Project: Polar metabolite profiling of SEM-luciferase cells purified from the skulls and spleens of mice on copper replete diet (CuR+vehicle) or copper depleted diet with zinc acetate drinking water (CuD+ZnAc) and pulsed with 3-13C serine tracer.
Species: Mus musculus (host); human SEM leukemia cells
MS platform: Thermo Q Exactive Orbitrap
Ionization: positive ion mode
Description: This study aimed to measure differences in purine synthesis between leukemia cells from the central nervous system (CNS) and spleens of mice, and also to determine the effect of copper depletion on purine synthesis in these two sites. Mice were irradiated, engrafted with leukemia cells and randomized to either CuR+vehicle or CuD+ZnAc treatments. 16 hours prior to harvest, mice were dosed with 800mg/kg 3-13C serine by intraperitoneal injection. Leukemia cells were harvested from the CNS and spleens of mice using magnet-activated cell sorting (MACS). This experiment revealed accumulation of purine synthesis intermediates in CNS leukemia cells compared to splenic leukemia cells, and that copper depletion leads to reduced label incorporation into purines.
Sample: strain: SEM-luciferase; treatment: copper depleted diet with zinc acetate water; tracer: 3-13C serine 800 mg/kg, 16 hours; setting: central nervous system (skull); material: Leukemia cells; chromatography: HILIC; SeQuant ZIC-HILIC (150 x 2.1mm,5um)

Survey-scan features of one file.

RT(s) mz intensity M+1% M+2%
376 130.067 9.1e5 - -
376 121.064 8.7e5 - -
376 156.073 7.8e5 - -
376 209.042 6.3e5 - -
376 122.071 5.5e5 - -
376 140.081 5.2e5 - -
376 499.037 5.0e5 - -
376 212.210 4.9e5 - -
376 301.041 4.7e5 - -
376 142.095 4.4e5 - -
376 226.042 4.3e5 - -
376 154.097 4.1e5 - -
376 221.110 3.3e5 - -
376 174.997 3.2e5 - -
376 555.079 3.0e5 - -
376 349.060 2.6e5 - -
376 166.097 2.6e5 - -
376 225.084 2.5e5 - -
376 185.044 2.4e5 - -
376 206.079 2.4e5 - -
376 424.341 2.1e5 - -
376 569.075 2.1e5 - -
376 91.713 1.9e5 - -
376 334.147 1.6e5 - -
376 71.938 1.6e5 - -
376 142.122 1.5e5 - -
376 198.042 1.4e5 - -
377 227.052 1.2e6 - -
377 171.112 1.2e6 - -
377 296.120 1.1e6 - -
377 307.028 9.4e5 - -
377 262.084 7.9e5 - -
377 125.070 6.4e5 - -
377 263.080 4.9e5 - -
377 113.023 4.6e5 - -
377 137.059 4.4e5 - -
377 437.067 4.3e5 - -
377 301.020 4.3e5 - -
377 367.031 4.1e5 - -
377 322.119 3.6e5 - -
377 461.332 3.6e5 - -
377 173.081 3.2e5 - -
377 152.070 3.1e5 - -
377 410.051 2.9e5 - -
377 91.054 2.9e5 - -
377 172.152 2.7e5 - -
377 461.181 2.5e5 - -
377 219.131 2.3e5 - -
377 156.101 2.0e5 - -
377 154.086 1.9e5 - -
377 109.076 1.7e5 - -
377 95.049 1.6e5 - -
377 187.180 1.6e5 - -
377 157.133 1.4e5 - -
378 184.180 1.0e6 - -
378 319.050 6.7e5 - -
378 144.096 4.3e5 - -
378 702.979 4.1e5 - -
378 326.071 3.0e5 - -
378 260.069 2.7e5 - -
378 112.075 2.6e5 - -
378 783.539 2.5e5 - -
378 116.106 2.5e5 - -
378 814.599 2.4e5 - -
378 750.375 2.3e5 - -
378 175.147 1.8e5 - -
379 197.044 1.1e6 - -
379 308.122 9.6e5 19 -
379 101.071 7.6e5 - -
379 127.075 6.1e5 - -
379 183.077 3.9e5 - -
379 223.104 2.8e5 - -
379 287.053 2.6e5 - -
379 163.097 2.5e5 - -
379 411.355 2.1e5 - -
380 162.104 1.2e6 - -
380 156.076 3.6e5 - -
380 94.045 2.9e5 - -
380 180.101 2.0e5 - -
380 267.187 1.8e5 - -
382 210.195 2.8e5 - -
382 132.065 2.2e5 - -
383 137.082 4.8e5 - -
383 435.194 3.0e5 - -
383 428.059 2.6e5 - -
383 358.351 2.4e5 - -
383 152.081 2.1e5 - -
383 815.435 1.9e5 - -
383 744.520 1.7e5 - -
383 285.073 1.7e5 - -
383 133.079 1.5e5 - -
384 146.080 9.3e5 - -
384 144.065 6.1e5 - -
384 380.126 5.9e5 - -
384 224.056 5.5e5 - -
384 171.075 5.0e5 - -
384 114.091 5.0e5 - -
384 354.320 4.9e5 - -
384 75.055 4.8e5 - -
384 782.537 4.2e5 - -
384 796.589 4.0e5 - -
384 243.044 3.2e5 - -
384 251.179 2.8e5 - -
384 813.588 2.6e5 - -
384 184.088 2.6e5 - -
384 180.068 2.4e5 - -
384 396.177 2.4e5 - -
384 163.132 2.2e5 - -
384 489.332 1.9e5 - -
384 161.136 1.7e5 - -
384 144.138 1.2e5 - -
385 162.167 5.1e5 - -
385 153.040 2.9e5 - -
385 110.071 2.4e5 - -
385 112.050 2.1e5 - -
385 256.221 1.5e5 - -
386 162.101 4.6e5 - -
386 117.067 4.2e5 - -
386 136.021 2.6e5 - -
386 216.193 1.7e5 - -
387 722.476 1.1e6 - -
387 161.091 8.6e5 - -
387 371.094 7.0e5 25 -
387 146.122 4.1e5 - -
387 147.114 3.5e5 - -
387 103.038 2.8e5 - -
387 210.041 1.9e5 - -
387 197.137 1.8e5 - -
389 116.067 4.5e5 - -
389 281.130 3.7e5 - -
389 171.076 3.2e5 - -
389 102.091 3.0e5 - -
389 283.165 2.5e5 - -
389 114.110 2.2e5 - -
389 283.122 1.8e5 - -
389 96.080 1.7e5 - -
389 429.362 1.6e5 - -
389 156.986 1.5e5 - -
389 196.096 1.4e5 - -
389 324.276 1.2e5 - -
390 253.098 9.3e5 - -
390 236.993 3.6e5 - -
390 198.148 3.4e5 - -
390 116.106 2.9e5 - -
390 329.034 2.6e5 - -
390 342.087 2.3e5 - -
390 118.090 2.3e5 - -
390 380.318 2.0e5 - -
390 119.083 1.8e5 - -
390 128.953 1.7e5 - -
390 368.297 1.7e5 - -
390 347.042 1.5e5 - -
391 307.054 1.3e6 17 -
391 163.109 1.1e6 - -
391 198.075 9.0e5 - -
391 234.093 3.8e5 - -
391 185.164 3.3e5 - -
391 444.283 2.7e5 - -
391 255.002 2.3e5 - -
391 118.122 2.2e5 - -
391 251.982 2.2e5 - -
391 168.157 1.8e5 - -
392 173.091 6.8e5 - -
392 162.057 4.7e5 - -
392 192.086 2.0e5 - -
392 193.001 2.0e5 - -
393 242.170 1.6e5 - -
394 146.123 3.6e5 - -
394 274.179 3.2e5 - -
394 162.099 2.8e5 - -
394 665.431 2.2e5 - -
394 151.097 2.2e5 - -
394 162.127 1.9e5 - -
394 142.086 1.7e5 - -
394 86.060 1.6e5 - -
394 244.123 1.6e5 - -
394 183.061 1.6e5 - -
395 236.009 1.1e6 - -
395 407.088 6.7e5 22 -
395 249.102 6.2e5 - -
395 145.099 5.1e5 - -
395 289.045 4.3e5 - -
395 275.066 4.2e5 - -
395 294.072 3.6e5 - -
395 227.208 3.6e5 - -
395 138.091 2.6e5 - -
395 363.075 2.1e5 - -
395 597.937 1.9e5 - -
395 650.434 1.9e5 - -
395 486.326 1.9e5 - -
395 116.037 1.6e5 - -
395 156.080 1.5e5 - -
395 200.127 1.4e5 - -
397 144.101 4.9e5 - -
397 309.029 2.4e5 - -
397 207.016 2.2e5 - -
398 445.952 1.8e5 - -
398 280.153 1.6e5 - -
398 282.123 1.5e5 - -
399 723.480 3.7e5 - -
